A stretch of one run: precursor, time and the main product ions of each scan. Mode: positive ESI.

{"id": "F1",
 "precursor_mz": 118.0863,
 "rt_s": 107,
 "mz_values": [118.1230, 118.0879, 118.0458],
 "intensity_values": [117, 999, 157]}

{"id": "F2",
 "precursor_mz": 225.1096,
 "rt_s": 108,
 "mz_values": [209.1852, 209.1486, 111.1097, 95.0870],
 "intensity_values": [469, 506, 703, 999]}

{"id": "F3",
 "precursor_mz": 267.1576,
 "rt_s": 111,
 "mz_values": [251.1690, 241.0852, 207.0603, 98.0597],
 "intensity_values": [259, 999, 558, 753]}

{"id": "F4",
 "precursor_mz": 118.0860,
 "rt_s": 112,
 "mz_values": [118.0887, 99.0441],
 "intensity_values": [999, 418]}

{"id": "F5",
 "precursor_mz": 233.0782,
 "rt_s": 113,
 "mz_values": [233.0805, 218.7816, 216.1298, 205.0200, 192.0998, 188.1217, 125.0957, 117.9985, 111.0813, 102.0877],
 "intensity_values": [999, 80, 111, 80, 122, 141, 162, 122, 128, 113]}

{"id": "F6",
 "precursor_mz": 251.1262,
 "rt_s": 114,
 "mz_values": [251.1236, 235.1164, 227.0941, 205.0809, 160.0846, 160.0347, 109.0351],
 "intensity_values": [999, 45, 50, 36, 70, 57, 81]}

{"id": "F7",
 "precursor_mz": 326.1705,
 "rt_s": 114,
 "mz_values": [326.1743, 309.1301, 307.1965, 286.1713, 281.1461, 280.1672, 236.1731, 227.1561, 226.1150, 218.1245, 193.0306, 191.1210, 171.1392, 169.0424, 153.0699, 137.0622, 102.0523, 83.0514],
 "intensity_values": [999, 107, 67, 68, 62, 91, 93, 62, 64, 63, 100, 69, 87, 101, 92, 64, 76, 58]}

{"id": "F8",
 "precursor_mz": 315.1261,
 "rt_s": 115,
 "mz_values": [313.1819, 305.0623, 298.1355, 280.1538, 267.1850, 243.1358, 221.1174, 221.0812, 216.1216, 209.0870, 204.9519, 195.0963, 186.0448, 182.0538, 166.0618, 150.0591, 149.1252, 149.0567],
 "intensity_values": [153, 289, 202, 210, 206, 248, 297, 272, 206, 322, 178, 371, 227, 157, 223, 310, 178, 999]}

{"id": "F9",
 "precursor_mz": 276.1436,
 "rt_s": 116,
 "mz_values": [276.1447, 274.1635, 265.0688, 247.0886, 234.0650, 230.1400, 221.1123, 219.0744, 206.0379, 187.1066, 164.2142, 162.0397, 132.0265, 116.0321],
 "intensity_values": [999, 146, 76, 123, 172, 464, 152, 73, 117, 205, 41, 651, 155, 815]}

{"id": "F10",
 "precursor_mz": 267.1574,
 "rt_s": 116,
 "mz_values": [267.1553, 251.2406, 251.1667, 250.1548, 250.1054, 249.1123, 248.1336, 232.0441, 231.1253, 229.2193, 222.1112, 191.1787, 190.0897, 187.0765, 173.0948, 165.1265, 99.0419, 97.0272],
 "intensity_values": [999, 176, 123, 171, 150, 432, 191, 53, 173, 220, 123, 238, 100, 194, 168, 129, 191, 206]}

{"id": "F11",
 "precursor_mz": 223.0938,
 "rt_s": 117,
 "mz_values": [223.0963, 189.0445, 189.0105, 165.0867, 141.9514, 139.0750, 109.0249],
 "intensity_values": [999, 152, 108, 35, 127, 96, 103]}

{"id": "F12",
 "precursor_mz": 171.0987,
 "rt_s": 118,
 "mz_values": [171.1021, 153.0877, 152.0796, 99.0420],
 "intensity_values": [999, 128, 165, 177]}

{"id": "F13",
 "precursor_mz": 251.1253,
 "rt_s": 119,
 "mz_values": [235.1987, 235.0932, 221.0303, 210.1014, 187.0185, 137.1304, 111.0392, 83.0844],
 "intensity_values": [785, 500, 511, 761, 773, 642, 262, 999]}

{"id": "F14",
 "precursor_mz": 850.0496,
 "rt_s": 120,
 "mz_values": [850.0558, 809.0190, 808.9484, 808.0052, 676.9911, 675.9902, 655.9819, 563.9600, 451.9480, 436.9465, 411.0287, 391.9232, 318.9387, 291.0836, 287.0905, 260.9495, 248.9169, 173.9959],
 "intensity_values": [470, 226, 80, 999, 91, 192, 106, 59, 50, 49, 40, 59, 48, 52, 54, 43, 64, 41]}

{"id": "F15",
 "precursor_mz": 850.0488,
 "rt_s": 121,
 "mz_values": [850.0388, 808.9937, 807.9961, 675.9856, 655.9677, 563.9497, 543.9420, 523.9395, 451.9384, 411.9738, 319.9303, 299.9277, 266.9385, 248.9153, 245.9458, 245.9190, 236.9543, 175.9784],
 "intensity_values": [332, 150, 999, 130, 81, 141, 125, 60, 90, 68, 88, 69, 62, 60, 74, 60, 57, 63]}

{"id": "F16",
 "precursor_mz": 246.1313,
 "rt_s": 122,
 "mz_values": [246.1307, 228.0866, 218.1386, 210.1546, 200.9716, 200.7962, 200.1296, 197.0211, 194.0454, 193.1243, 184.1225, 161.9960, 153.0967, 151.0907, 141.0925, 133.0301, 132.0307, 102.0535],
 "intensity_values": [861, 138, 126, 90, 47, 43, 328, 145, 95, 164, 133, 93, 62, 130, 169, 358, 999, 33]}

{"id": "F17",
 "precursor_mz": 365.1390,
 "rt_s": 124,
 "mz_values": [365.1406, 363.1785, 346.1926, 342.1772, 339.2169, 335.2707, 330.2060, 317.1997, 297.1716, 291.1046, 219.1638, 211.0760, 196.9798, 193.0493, 191.0634, 185.0830, 167.0724, 101.0570],
 "intensity_values": [999, 128, 145, 130, 117, 139, 176, 152, 220, 117, 178, 161, 130, 169, 141, 202, 121, 136]}

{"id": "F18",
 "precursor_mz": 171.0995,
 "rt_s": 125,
 "mz_values": [171.0978, 153.2680, 153.1388],
 "intensity_values": [999, 62, 194]}

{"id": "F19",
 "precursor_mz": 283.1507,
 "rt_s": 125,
 "mz_values": [281.1364, 267.1601, 267.1324, 266.2725, 265.2326, 265.1362, 264.2443, 247.2418, 243.2214, 225.2301, 224.2178, 222.2311, 207.1088, 205.1886, 177.1066, 167.1461, 125.0840, 97.0601],
 "intensity_values": [999, 491, 524, 395, 427, 572, 524, 612, 395, 459, 604, 604, 701, 540, 524, 419, 516, 459]}

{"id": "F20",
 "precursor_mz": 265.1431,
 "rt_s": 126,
 "mz_values": [263.1410, 249.1129, 247.1319, 229.1109, 221.1115, 211.1291, 211.0987, 189.0787, 187.0845, 185.0763, 177.1203, 159.0874, 128.1389, 123.0839, 121.1029, 113.0633, 97.0967, 95.0843],
 "intensity_values": [331, 874, 999, 412, 318, 362, 481, 356, 568, 487, 300, 293, 262, 262, 262, 337, 312, 331]}

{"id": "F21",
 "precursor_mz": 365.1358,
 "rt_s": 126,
 "mz_values": [365.1317, 363.2687, 363.1567, 347.3216, 342.1698, 321.1207, 298.0912, 281.0738, 191.0725, 190.1268, 185.0834, 183.0963, 181.0522, 169.0834, 167.0721, 165.0665, 163.0401, 104.0700],
 "intensity_values": [999, 120, 253, 129, 122, 215, 127, 108, 198, 103, 108, 172, 153, 146, 413, 143, 160, 205]}

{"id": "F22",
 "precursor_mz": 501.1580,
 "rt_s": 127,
 "mz_values": [445.0623, 370.2911, 369.1592, 366.1665, 343.1137, 324.0922, 303.1273, 291.0914, 285.1963, 283.1564, 283.1344, 261.1138, 250.1039, 247.0387, 233.0702, 163.0199, 139.0679, 137.0577],
 "intensity_values": [588, 633, 588, 731, 686, 526, 803, 517, 588, 678, 571, 500, 509, 892, 517, 579, 571, 999]}

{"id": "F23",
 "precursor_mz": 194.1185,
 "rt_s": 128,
 "mz_values": [194.1184, 183.1718, 175.1086, 171.0479, 138.0676, 133.0825, 128.9901, 119.0810, 105.0685],
 "intensity_values": [999, 259, 150, 255, 251, 180, 217, 180, 230]}

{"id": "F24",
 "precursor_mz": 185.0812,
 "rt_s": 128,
 "mz_values": [170.0564, 167.1001, 154.8049, 154.0672, 153.0596, 153.0453, 140.0448, 126.0585, 125.0870],
 "intensity_values": [574, 603, 188, 672, 979, 999, 485, 405, 494]}

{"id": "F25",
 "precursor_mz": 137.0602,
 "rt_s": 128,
 "mz_values": [137.0587, 122.0382],
 "intensity_values": [999, 158]}

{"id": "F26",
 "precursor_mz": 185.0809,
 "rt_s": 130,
 "mz_values": [185.0828, 182.8948, 170.0982, 170.0588, 167.1067, 154.0641, 153.0536, 151.0870, 127.0712, 125.0612, 113.9101, 110.0249, 109.0276, 97.0662],
 "intensity_values": [999, 26, 22, 160, 133, 112, 256, 54, 40, 168, 15, 56, 56, 61]}

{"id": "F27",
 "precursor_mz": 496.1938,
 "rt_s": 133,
 "mz_values": [347.1459, 347.1229, 317.1128, 311.1046, 299.1135, 281.0958, 280.1202, 279.1176, 251.1191, 251.0942, 250.1237, 227.0823, 209.0840, 197.0806, 186.0816, 185.0801, 172.0832, 105.0750],
 "intensity_values": [112, 139, 245, 106, 100, 198, 125, 127, 171, 126, 100, 391, 190, 166, 158, 999, 100, 120]}

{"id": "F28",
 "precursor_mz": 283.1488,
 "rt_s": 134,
 "mz_values": [283.1460, 281.1581, 265.2487, 264.2302, 263.1759, 243.2393, 225.0885, 219.1924, 210.0432, 205.1366, 196.1721, 193.1540, 181.1467, 177.1666, 167.0940, 167.0604, 149.0818, 135.0781],
 "intensity_values": [999, 114, 133, 112, 135, 184, 106, 116, 114, 108, 102, 130, 130, 108, 143, 116, 126, 110]}

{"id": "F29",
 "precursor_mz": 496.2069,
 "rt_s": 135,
 "mz_values": [347.1281, 318.1275, 317.1213, 311.1048, 300.1140, 283.1471, 281.0948, 267.1130, 251.1133, 227.0838, 212.1137, 210.0772, 209.0756, 197.0739, 186.0805, 185.0771, 153.0502, 150.0672],
 "intensity_values": [142, 86, 268, 88, 55, 44, 232, 49, 50, 160, 48, 44, 125, 99, 91, 999, 56, 42]}

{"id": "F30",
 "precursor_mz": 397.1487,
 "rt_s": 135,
 "mz_values": [397.1519, 395.2596, 363.1923, 361.2356, 352.1808, 335.1186, 334.1810, 322.1450, 319.1635, 250.0852, 246.0716, 207.0954, 191.0658, 182.9984, 180.1012, 168.0732, 167.0695, 137.0575],
 "intensity_values": [999, 184, 151, 188, 232, 162, 210, 273, 254, 147, 288, 206, 229, 195, 188, 240, 181, 214]}

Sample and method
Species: Homo sapiens
MS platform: maXis
Preparation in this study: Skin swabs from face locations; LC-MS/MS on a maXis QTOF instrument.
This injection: material: facial skin swab; treatment: Colgate facial cleanser; time: day 1, 4 hours after first use
Dataset: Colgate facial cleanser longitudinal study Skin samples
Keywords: Facial cleanser, skin, temporal
Repository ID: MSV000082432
